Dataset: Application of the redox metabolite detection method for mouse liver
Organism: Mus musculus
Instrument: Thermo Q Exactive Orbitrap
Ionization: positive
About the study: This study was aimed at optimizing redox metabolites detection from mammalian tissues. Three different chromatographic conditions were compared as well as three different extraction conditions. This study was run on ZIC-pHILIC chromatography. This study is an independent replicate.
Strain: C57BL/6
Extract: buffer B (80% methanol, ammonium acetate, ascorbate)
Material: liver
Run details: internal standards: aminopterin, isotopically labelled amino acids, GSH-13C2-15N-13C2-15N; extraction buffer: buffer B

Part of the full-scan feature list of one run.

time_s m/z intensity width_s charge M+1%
141 223.052 1.1e6 21 1 16
141 343.295 3.9e5 13 - -
142 253.100 2.1e6 9 1 10
142 135.102 1.7e6 13 1 7
142 251.084 5.9e5 10 - -
142 230.066 4.2e5 7 - -
144 254.094 6.9e6 16 1 16
144 218.066 5.4e5 9 - -
145 230.139 4.1e5 7 - -
147 416.110 6.1e6 6 1 20
147 430.126 1.3e6 6 1 21
147 314.232 7.3e5 7 - -
147 181.079 5.0e5 10 - -
147 231.170 5.0e5 7 - -
147 461.168 4.7e5 7 - -
148 414.131 1.3e7 6 1 21
148 288.216 1.4e6 7 1 17
148 239.148 7.1e5 6 - -
148 192.159 5.5e5 6 - -
148 594.233 3.2e5 6 - -
151 240.078 1.8e7 18 1 13
151 205.041 3.8e5 15 - -
151 386.136 3.5e5 15 - -
151 226.099 3.5e5 15 - -
151 177.047 3.4e5 16 1 20
151 254.058 3.2e5 22 - -
153 74.096 1.3e7 12 1 5
153 209.073 5.1e5 15 1 16
154 195.057 6.6e5 15 1 11
156 237.105 3.8e6 16 1 13
156 195.123 1.9e6 13 1 8
157 221.111 5.3e7 19 1 12
157 252.078 4.6e5 19 - -
157 222.109 3.9e5 18 - -
157 274.201 3.3e5 21 - -
159 163.087 3.1e5 12 - -
162 242.094 6.2e5 22 1 18
168 74.096 1.3e7 41 - -
168 238.063 1.5e6 18 1 15
168 130.159 1.3e6 69 1 9
168 298.346 5.3e5 36 1 23
171 432.123 3.6e5 30 - -
172 168.123 5.2e5 14 - -
172 422.097 3.1e5 24 - -
174 151.096 2.2e6 14 1 6
177 400.115 6.0e6 23 1 18
177 260.185 3.5e6 20 1 15
177 430.126 1.1e6 33 - -
178 316.211 3.9e5 21 1 18
186 123.049 3.0e5 16 - -
193 123.055 1.1e8 13 1 7
193 124.052 8.8e5 13 1 7
195 544.457 8.7e5 217 1 36
195 144.982 6.1e5 203 - -
195 304.299 5.2e5 39 - -
195 438.092 3.3e5 18 1 22
195 572.488 3.3e5 208 1 43
196 416.110 2.7e6 23 1 22
196 246.170 2.6e6 18 1 13
196 153.066 2.6e6 17 1 9
196 130.159 1.3e6 39 - -
196 154.050 5.5e5 13 - -
196 123.059 5.0e5 15 - -
201 74.096 9.4e6 8 - -
201 192.087 1.4e6 15 1 9
201 136.062 4.1e5 18 - -
202 250.093 1.1e7 17 1 10
205 74.096 9.0e6 8 - -
208 427.117 3.0e5 21 1 21
214 354.156 3.2e5 12 1 13
219 413.137 7.7e5 23 1 15
220 185.092 3.3e6 18 1 9
220 207.074 4.1e5 17 1 10
228 113.071 1.2e6 17 1 6
232 232.154 2.2e7 21 1 12
235 150.112 6.7e5 17 1 8
241 172.097 5.1e5 21 1 11
249 268.104 2.3e6 20 1 10
250 276.180 4.9e5 23 1 14
250 251.077 4.9e5 18 1 9
252 137.046 3.7e5 20 - -
252 217.118 3.5e5 21 1 11
255 74.096 7.3e6 17 - -
256 220.118 2.5e6 23 - -
262 74.096 6.8e6 12 - -
262 130.159 1.3e6 102 - -
268 74.096 6.1e6 6 - -
268 517.429 3.5e5 251 - -
270 136.062 1.6e6 20 1 6
282 120.081 4.9e6 8 - -
284 166.086 9.6e6 8 - -
284 158.118 2.6e6 6 - -
284 416.110 6.0e5 26 1 19
285 218.139 1.0e7 21 1 11
285 114.066 1.7e6 18 1 5
287 141.066 1.5e6 21 1 7
291 166.086 1.5e7 8 1 10
291 210.050 3.0e5 21 - -
293 120.081 9.6e6 17 1 9
293 413.137 1.1e6 21 1 19
294 176.113 9.9e5 20 - -
296 129.105 4.5e5 20 - -
296 234.077 4.4e5 18 - -
299 158.118 8.4e6 21 1 8
299 137.046 2.8e6 6 - -
303 276.180 1.4e6 23 1 16
309 137.046 1.9e7 9 - -
311 74.097 5.2e6 12 - -
314 137.046 2.3e7 6 1 6
314 182.104 1.2e6 19 1 9
314 138.043 3.4e5 21 - -
315 159.028 2.1e6 15 - -
318 132.102 1.0e6 6 - -
320 295.066 4.3e5 20 1 12
321 159.028 2.5e6 12 1 5
321 175.002 5.5e5 24 - -
329 74.097 5.0e6 9 - -
332 144.102 1.3e7 11 1 8
332 132.102 9.5e6 11 1 6
332 74.096 6.1e6 6 - -
333 139.119 4.1e5 21 - -
335 86.096 2.7e6 14 1 5
335 262.165 8.9e5 21 1 14
335 124.087 4.3e5 27 1 8
344 198.087 3.0e6 17 1 8
345 137.046 2.2e7 7 - -
345 410.105 3.1e5 19 1 21
347 74.096 6.3e6 37 - -
347 162.076 2.1e6 18 1 9
347 219.097 7.8e5 16 1 11
347 362.217 3.9e5 19 1 27
351 313.052 4.6e5 22 - -
351 202.119 3.2e5 19 - -
353 119.090 4.6e6 6 - -
353 141.066 3.3e5 19 - -
354 204.123 1.0e8 19 1 10
354 137.046 3.5e7 18 - -
354 559.150 2.0e6 18 1 26
354 85.028 4.0e5 16 - -
354 575.124 3.1e5 19 - -
356 118.081 1.0e6 15 - -
356 205.120 3.2e5 13 - -
357 269.088 9.8e6 22 1 11
357 307.043 3.8e6 28 1 12
357 314.145 1.2e6 22 1 16
357 204.133 6.7e5 22 - -
357 130.086 3.3e5 36 - -
359 291.070 9.1e6 28 1 11
359 86.096 2.2e6 10 - -
359 138.049 2.1e6 21 - -
359 118.082 1.9e6 9 - -
359 138.043 5.1e5 19 - -
359 118.079 4.9e5 13 - -
359 204.131 4.2e5 19 - -
360 132.102 6.4e6 12 - -
360 118.090 1.7e6 21 - -
362 118.051 7.1e5 10 - -
362 321.201 5.2e5 15 1 18
362 140.068 3.4e5 19 - -
363 257.147 1.2e6 16 1 14
363 114.091 9.2e5 206 - -
365 118.086 3.3e8 12 1 0
366 119.090 1.9e7 19 1 2
366 235.165 2.7e6 13 1 12
368 133.032 7.0e5 19 - -
368 118.094 3.8e5 18 - -
369 150.058 3.0e6 19 1 7
369 118.052 7.0e5 19 - -
372 189.087 5.0e6 21 1 8
372 172.060 9.7e5 19 - -
372 156.072 4.7e5 21 - -
374 74.096 5.9e6 18 - -
374 188.071 3.8e6 21 1 11
374 205.097 3.1e6 21 1 13
374 130.050 2.3e6 22 - -
374 211.069 1.0e6 16 1 7
374 233.003 4.6e5 21 - -
375 248.149 1.6e7 18 1 11
375 234.145 3.4e5 22 - -
380 130.159 1.2e6 34 - -
380 139.050 3.8e5 21 - -
387 130.159 1.2e6 8 - -
389 157.061 2.8e6 20 1 7
389 128.954 5.1e5 20 - -
393 130.159 1.2e6 6 - -
395 138.055 6.4e6 24 1 8
396 74.096 5.8e6 26 - -
401 128.954 5.5e5 71 - -
404 130.159 1.3e6 14 - -
411 204.134 7.6e5 21 1 11
413 104.071 3.0e6 20 1 5
413 130.159 1.1e6 6 - -
413 148.097 3.5e5 23 1 8
414 166.072 1.6e6 9 - -
417 302.159 4.8e5 18 1 16
422 72.081 1.2e6 11 1 6
422 368.094 3.3e5 18 1 15
423 170.092 3.1e6 12 1 8
423 130.086 1.0e6 33 1 7
423 188.054 6.6e5 23 1 7
425 304.175 4.4e6 17 1 15
425 166.072 2.5e6 15 1 6
425 124.087 3.3e5 29 1 9
425 240.109 3.1e5 20 - -
431 786.164 9.0e5 18 1 33
431 306.081 3.5e5 21 1 15
431 152.057 3.3e5 18 - -
435 284.099 4.4e5 20 - -
441 114.091 6.9e5 32 - -
441 115.050 4.8e5 9 - -
443 117.074 1.4e6 14 - -
443 133.061 6.4e5 18 - -
443 588.110 5.3e5 17 1 19
446 115.050 4.5e5 9 - -
447 116.071 2.3e7 18 - -
447 122.084 1.5e6 18 - -
447 130.159 1.3e6 45 - -
447 70.065 4.6e5 18 1 7
447 123.044 4.3e5 18 1 10
449 74.096 7.9e6 47 - -
449 160.097 1.5e6 18 1 7
449 153.041 1.3e6 18 1 5
449 226.045 3.2e5 18 1 8
450 182.081 5.2e6 20 1 10
450 165.055 1.4e6 18 1 9
450 307.064 1.3e6 18 1 11
450 285.083 1.2e6 18 1 12
450 136.076 9.7e5 20 1 12
450 192.108 4.6e5 20 - -
450 330.140 4.2e5 20 1 12
450 189.123 3.1e5 20 1 11
453 334.186 8.0e5 15 1 18
461 162.113 3.8e6 5 - -
461 143.082 6.3e5 18 1 7
463 118.086 4.2e6 6 1 5
463 146.081 1.9e6 18 1 7
463 204.123 8.6e5 6 1 9
463 137.046 6.2e5 6 - -
463 276.144 4.3e5 15 1 14
467 160.133 1.2e6 5 - -
467 276.195 6.0e5 346 - -
467 161.092 4.0e5 17 - -
469 114.091 7.5e5 26 - -
469 332.145 3.2e5 14 - -
472 290.159 5.0e6 14 1 14
473 160.133 1.0e7 6 - -
473 146.118 2.1e6 6 - -
473 190.107 3.9e5 42 1 10
475 162.112 1.1e8 12 1 8
475 418.156 1.3e6 25 1 18
475 75.100 4.4e5 81 - -
475 163.110 4.1e5 16 - -
476 810.132 9.8e5 15 1 34
476 114.091 8.2e5 10 - -
478 162.106 9.4e5 15 - -
481 164.116 6.3e5 16 - -
481 198.089 3.8e5 13 - -
481 89.035 3.3e5 19 - -
482 160.133 1.7e7 12 1 8
482 74.096 1.0e7 29 - -
482 385.128 9.1e6 16 1 15
482 146.118 3.9e6 10 1 7
482 175.108 1.2e6 15 1 9
482 247.129 8.0e5 13 1 12
482 144.102 3.7e5 18 1 11
484 129.066 1.0e6 16 1 5
484 407.110 8.3e5 15 1 15
484 339.027 3.0e5 18 - -
487 181.008 1.0e6 24 1 4
488 74.096 8.4e6 8 - -
488 247.057 1.3e6 15 1 7
488 269.039 4.9e5 15 - -
488 334.186 3.0e5 15 1 18
490 104.071 1.1e6 15 - -
490 259.092 7.2e5 17 1 13
496 118.086 1.1e7 17 1 6
496 276.144 3.4e6 14 1 13
496 574.094 9.7e5 14 1 19
496 204.123 4.1e5 6 - -
496 221.110 3.7e5 6 1 18
500 350.101 2.2e6 14 1 14
500 372.083 7.3e5 15 1 15
500 100.076 6.8e5 17 1 5
502 205.068 1.4e6 18 1 6
502 395.159 6.5e5 14 1 15
502 262.128 4.0e5 15 1 13
502 128.954 3.5e5 15 - -
505 322.106 6.1e5 14 1 12
508 233.063 7.9e5 18 1 7
508 90.055 4.1e5 15 - -
509 74.097 7.6e6 8 - -
509 248.113 1.9e6 14 1 11
512 241.029 6.4e5 16 1 7
512 241.129 4.5e5 10 1 9
514 234.077 1.8e6 14 1 9
514 219.026 4.1e5 19 - -
514 250.051 3.2e5 14 - -
515 156.077 2.2e7 4 - -
515 203.052 1.5e7 28 1 7
515 244.079 1.7e6 15 1 8
515 441.154 1.0e6 12 1 22
515 307.026 5.9e5 28 - -
515 171.113 4.9e5 174 - -
515 383.115 4.7e5 25 1 15
515 263.073 4.3e5 16 1 8
515 204.123 3.5e5 7 - -
515 146.165 3.3e5 51 - -
517 349.117 4.8e5 28 1 13
517 191.103 3.6e5 10 - -
518 431.070 3.5e5 13 - -
520 74.060 4.3e5 15 - -
521 120.065 4.4e6 13 1 4
521 219.047 4.0e6 12 1 7
521 102.055 6.1e5 10 - -
521 213.098 4.8e5 22 - -
521 415.075 3.3e5 19 1 15
521 407.096 3.0e5 15 - -
523 156.069 6.8e5 9 - -
523 318.129 5.5e5 16 - -
524 290.134 1.1e7 13 1 12
524 312.116 1.6e6 12 1 10
524 386.146 6.9e5 25 1 15
524 688.113 6.8e5 12 1 29
524 156.083 5.6e5 13 - -
524 407.075 3.7e5 24 - -
526 666.131 3.0e6 13 1 25
526 132.065 8.0e5 6 - -
527 156.077 1.0e8 18 1 7
527 391.101 2.5e6 22 1 15
527 306.154 2.1e6 15 1 14
527 157.074 1.2e6 18 1 7
527 126.022 7.9e5 4 - -
527 390.105 6.6e5 22 - -
527 367.065 3.4e5 13 - -
527 118.079 3.3e5 18 - -
527 290.075 3.1e5 15 - -
529 132.077 3.4e7 6 - -
529 110.071 5.9e6 18 1 8
529 90.055 4.4e6 6 - -
529 178.059 2.8e6 9 1 7
529 165.088 2.3e6 19 - -
530 156.084 5.9e5 10 - -
530 276.191 4.3e5 13 1 11
530 268.051 3.0e5 9 - -
532 280.092 3.9e6 9 1 8
532 252.077 2.0e6 10 1 10
532 114.091 9.1e5 55 - -
533 344.146 9.1e5 15 1 15
534 768.121 1.4e6 15 1 27
534 136.061 1.3e6 6 1 9
534 350.180 4.5e5 13 1 21
534 180.086 4.5e5 40 - -
534 370.052 4.3e5 21 - -
534 204.123 3.2e5 6 - -
536 132.077 6.5e7 15 1 4
536 74.096 9.6e6 13 - -
536 90.055 9.0e6 12 1 3
536 133.074 6.6e5 15 - -
536 248.095 5.6e5 13 1 14
536 114.066 4.2e5 16 - -
536 261.118 3.8e5 16 - -
536 247.128 3.2e5 12 - -
536 127.032 3.0e5 15 - -
537 186.106 1.9e6 18 1 10
537 536.119 3.9e5 13 1 18
540 230.095 3.0e7 16 1 10
540 446.159 8.2e5 16 1 20
540 426.047 6.3e5 21 - -
540 125.000 5.1e5 10 1 17
540 559.157 4.6e5 10 1 18
540 577.158 4.0e5 12 - -
542 258.110 2.1e8 15 1 9
542 348.070 1.0e8 16 1 10
542 74.096 1.1e7 12 - -
542 136.061 2.3e6 6 1 9
542 129.066 1.2e6 18 - -
542 104.107 9.9e5 15 1 6
542 118.086 8.4e5 6 - -
542 233.113 7.5e5 16 1 12
542 184.073 6.6e5 15 - -
542 259.107 6.4e5 15 - -
542 695.133 6.2e5 13 1 30
542 198.097 5.3e5 34 - -
542 598.099 4.6e5 16 1 21
542 215.070 4.1e5 13 - -
542 605.173 3.3e5 12 1 27
542 97.029 3.1e5 16 - -
542 309.129 3.1e5 19 - -
545 170.058 1.0e6 18 - -
545 126.017 6.5e5 7 - -
545 723.113 6.3e5 15 1 23
545 258.128 5.7e5 18 - -
545 348.087 5.3e5 16 - -
545 848.127 4.3e5 18 - -
545 130.044 3.7e5 9 - -
545 98.984 3.5e5 15 - -
546 127.025 1.9e6 18 - -
546 108.011 7.1e5 18 - -
546 127.021 6.4e5 19 - -
546 130.045 4.1e5 7 - -
